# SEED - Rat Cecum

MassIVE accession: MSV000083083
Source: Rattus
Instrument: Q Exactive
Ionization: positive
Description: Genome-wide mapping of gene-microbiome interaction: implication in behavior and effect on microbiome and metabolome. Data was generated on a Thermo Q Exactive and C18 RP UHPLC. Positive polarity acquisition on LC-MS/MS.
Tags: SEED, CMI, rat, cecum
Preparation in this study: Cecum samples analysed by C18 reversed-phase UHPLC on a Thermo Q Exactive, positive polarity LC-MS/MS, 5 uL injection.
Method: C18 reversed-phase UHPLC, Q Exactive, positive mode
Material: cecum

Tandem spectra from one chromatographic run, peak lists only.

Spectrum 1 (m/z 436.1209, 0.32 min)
MZ=77.963; h=4 | MZ=272.812; h=5 | MZ=436.121; h=100

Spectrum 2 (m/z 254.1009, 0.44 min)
MZ=60.950; h=4 | MZ=60.996; h=4 | MZ=70.065; h=5 |
MZ=84.081; h=5 | MZ=101.060; h=6 | MZ=118.065; h=4 |
MZ=124.039; h=8 | MZ=137.070; h=5 | MZ=153.065; h=8 |
MZ=172.039; h=6 | MZ=178.086; h=10 | MZ=191.777; h=4 |
MZ=195.112; h=6 | MZ=208.061; h=9 | MZ=236.092; h=8 |
MZ=254.102; h=100

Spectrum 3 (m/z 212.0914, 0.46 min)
MZ=55.055; h=5 | MZ=62.945; h=3 | MZ=70.065; h=30 |
MZ=84.013; h=4 | MZ=84.081; h=9 | MZ=86.059; h=4 |
MZ=86.097; h=9 | MZ=87.044; h=24 | MZ=88.076; h=4 |
MZ=101.060; h=15 | MZ=112.039; h=18 | MZ=126.055; h=42 |
MZ=140.070; h=6 | MZ=152.071; h=8 | MZ=166.086; h=9 |
MZ=166.098; h=6 | MZ=167.081; h=5 | MZ=170.048; h=4 |
MZ=177.102; h=5 | MZ=184.042; h=5 | MZ=193.929; h=7 |
MZ=194.081; h=21 | MZ=195.111; h=6 | MZ=212.090; h=100

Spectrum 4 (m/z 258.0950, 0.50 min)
MZ=67.034; h=6 | MZ=70.065; h=8 | MZ=84.081; h=10 |
MZ=100.076; h=7 | MZ=104.107; h=13 | MZ=133.826; h=7 |
MZ=140.069; h=10 | MZ=156.847; h=7 | MZ=230.217; h=7 |
MZ=258.094; h=100

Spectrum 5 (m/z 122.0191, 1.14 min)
MZ=60.987; h=2 | MZ=62.929; h=2 | MZ=72.937; h=1 |
MZ=78.997; h=4 | MZ=80.945; h=1 | MZ=80.993; h=1 |
MZ=84.960; h=4 | MZ=90.947; h=1 | MZ=97.007; h=22 |
MZ=99.003; h=4 | MZ=100.024; h=1 | MZ=104.008; h=2 |
MZ=116.966; h=3 | MZ=120.023; h=1 | MZ=122.019; h=100

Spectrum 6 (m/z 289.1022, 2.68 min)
MZ=62.893; h=5 | MZ=90.977; h=29 | MZ=107.048; h=7 |
MZ=145.054; h=7 | MZ=171.839; h=7 | MZ=227.102; h=8 |
MZ=271.092; h=13 | MZ=277.980; h=8 | MZ=289.101; h=100

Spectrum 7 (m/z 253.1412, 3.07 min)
MZ=55.936; h=3 | MZ=103.101; h=3 | MZ=105.139; h=3 |
MZ=206.155; h=17 | MZ=207.158; h=5 | MZ=234.150; h=17 |
MZ=235.153; h=5 | MZ=253.141; h=100

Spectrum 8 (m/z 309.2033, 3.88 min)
MZ=82.065; h=5 | MZ=121.043; h=4 | MZ=127.928; h=5 |
MZ=263.081; h=31 | MZ=281.093; h=10 | MZ=309.203; h=100

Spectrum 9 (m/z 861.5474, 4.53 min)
MZ=71.046; h=2 | MZ=184.181; h=3 | MZ=197.082; h=3 |
MZ=431.274; h=13 | MZ=435.247; h=5 | MZ=453.259; h=100 |
MZ=453.317; h=4 | MZ=454.263; h=11 | MZ=481.062; h=3

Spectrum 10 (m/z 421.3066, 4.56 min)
MZ=67.088; h=5 | MZ=72.066; h=6 | MZ=91.996; h=6 |
MZ=100.935; h=6 | MZ=121.101; h=11 | MZ=145.101; h=10 |
MZ=157.102; h=8 | MZ=161.132; h=9 | MZ=188.222; h=8 |
MZ=215.143; h=9 | MZ=421.303; h=100

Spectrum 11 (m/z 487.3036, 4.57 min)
MZ=77.026; h=6 | MZ=149.096; h=10 | MZ=153.180; h=6 |
MZ=251.010; h=6 | MZ=487.300; h=100

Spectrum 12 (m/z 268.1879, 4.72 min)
MZ=56.965; h=7 | MZ=89.898; h=5 | MZ=117.989; h=6 |
MZ=134.875; h=6 | MZ=141.982; h=6 | MZ=168.945; h=6 |
MZ=206.114; h=14 | MZ=215.120; h=39 | MZ=224.124; h=50 |
MZ=225.126; h=6 | MZ=233.129; h=7 | MZ=250.177; h=88 |
MZ=268.188; h=100

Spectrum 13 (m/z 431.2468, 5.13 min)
MZ=57.003; h=6 | MZ=274.174; h=7 | MZ=309.669; h=8 |
MZ=314.360; h=7 | MZ=373.824; h=8 | MZ=380.877; h=6 |
MZ=382.350; h=7 | MZ=395.226; h=27 | MZ=413.229; h=100

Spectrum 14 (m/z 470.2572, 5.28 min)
MZ=50.063; h=6 | MZ=88.908; h=7 | MZ=93.998; h=7 |
MZ=130.933; h=7 | MZ=269.754; h=8 | MZ=429.229; h=15 |
MZ=447.243; h=100 | MZ=448.248; h=15

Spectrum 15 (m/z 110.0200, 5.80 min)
MZ=67.055; h=11 | MZ=72.937; h=5 | MZ=77.999; h=9 |
MZ=81.070; h=4 | MZ=87.004; h=100 | MZ=96.009; h=13

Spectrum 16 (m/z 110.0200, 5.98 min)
MZ=67.055; h=7 | MZ=72.937; h=6 | MZ=77.999; h=9 |
MZ=81.070; h=3 | MZ=86.006; h=2 | MZ=87.004; h=100 |
MZ=88.004; h=2 | MZ=90.948; h=3 | MZ=96.009; h=11

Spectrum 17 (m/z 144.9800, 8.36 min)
MZ=62.929; h=18 | MZ=103.955; h=12 | MZ=121.966; h=100 |
MZ=144.982; h=3

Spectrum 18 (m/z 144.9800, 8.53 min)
MZ=62.929; h=19 | MZ=103.955; h=13 | MZ=121.966; h=100 |
MZ=144.982; h=3

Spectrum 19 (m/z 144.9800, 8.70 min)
MZ=62.929; h=20 | MZ=103.955; h=12 | MZ=121.966; h=100 |
MZ=144.982; h=3

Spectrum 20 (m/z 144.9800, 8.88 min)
MZ=62.929; h=19 | MZ=103.955; h=13 | MZ=121.966; h=100 |
MZ=144.982; h=3

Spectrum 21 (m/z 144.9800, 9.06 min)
MZ=62.929; h=18 | MZ=103.955; h=11 | MZ=121.966; h=100 |
MZ=144.982; h=3

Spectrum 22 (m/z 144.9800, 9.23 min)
MZ=62.929; h=20 | MZ=103.955; h=13 | MZ=121.966; h=100 |
MZ=144.982; h=4

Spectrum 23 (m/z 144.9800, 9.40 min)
MZ=62.929; h=22 | MZ=103.955; h=13 | MZ=121.966; h=100 |
MZ=144.982; h=3

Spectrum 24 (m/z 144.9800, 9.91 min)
MZ=62.929; h=22 | MZ=103.955; h=11 | MZ=121.966; h=100 |
MZ=144.982; h=3

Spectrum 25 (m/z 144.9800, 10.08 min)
MZ=62.929; h=20 | MZ=103.955; h=15 | MZ=120.965; h=4 |
MZ=121.966; h=100

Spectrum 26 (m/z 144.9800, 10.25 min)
MZ=62.929; h=20 | MZ=103.955; h=12 | MZ=121.966; h=100 |
MZ=144.982; h=4

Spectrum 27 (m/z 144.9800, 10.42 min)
MZ=62.929; h=19 | MZ=103.955; h=11 | MZ=121.966; h=100 |
MZ=144.982; h=3

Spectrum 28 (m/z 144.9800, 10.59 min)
MZ=62.929; h=19 | MZ=103.955; h=12 | MZ=121.966; h=100 |
MZ=144.982; h=3

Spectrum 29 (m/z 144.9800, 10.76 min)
MZ=62.929; h=18 | MZ=103.955; h=11 | MZ=121.966; h=100 |
MZ=144.982; h=3

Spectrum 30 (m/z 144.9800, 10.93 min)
MZ=62.929; h=20 | MZ=103.955; h=12 | MZ=121.966; h=100 |
MZ=144.982; h=3

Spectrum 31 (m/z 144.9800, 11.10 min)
MZ=62.929; h=20 | MZ=103.955; h=12 | MZ=121.966; h=100 |
MZ=144.982; h=3

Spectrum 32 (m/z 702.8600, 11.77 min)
MZ=90.977; h=61 | MZ=110.852; h=2 | MZ=158.964; h=56 |
MZ=226.951; h=100 | MZ=277.973; h=2 | MZ=293.149; h=2 |
MZ=341.150; h=2 | MZ=362.926; h=11 | MZ=369.822; h=2

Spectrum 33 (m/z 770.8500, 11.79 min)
MZ=90.977; h=52 | MZ=158.964; h=61 | MZ=226.951; h=100 |
MZ=294.938; h=3 | MZ=362.926; h=11 | MZ=430.912; h=3

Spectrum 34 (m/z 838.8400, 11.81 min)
MZ=90.977; h=48 | MZ=158.964; h=53 | MZ=226.952; h=100 |
MZ=362.926; h=19 | MZ=430.912; h=12
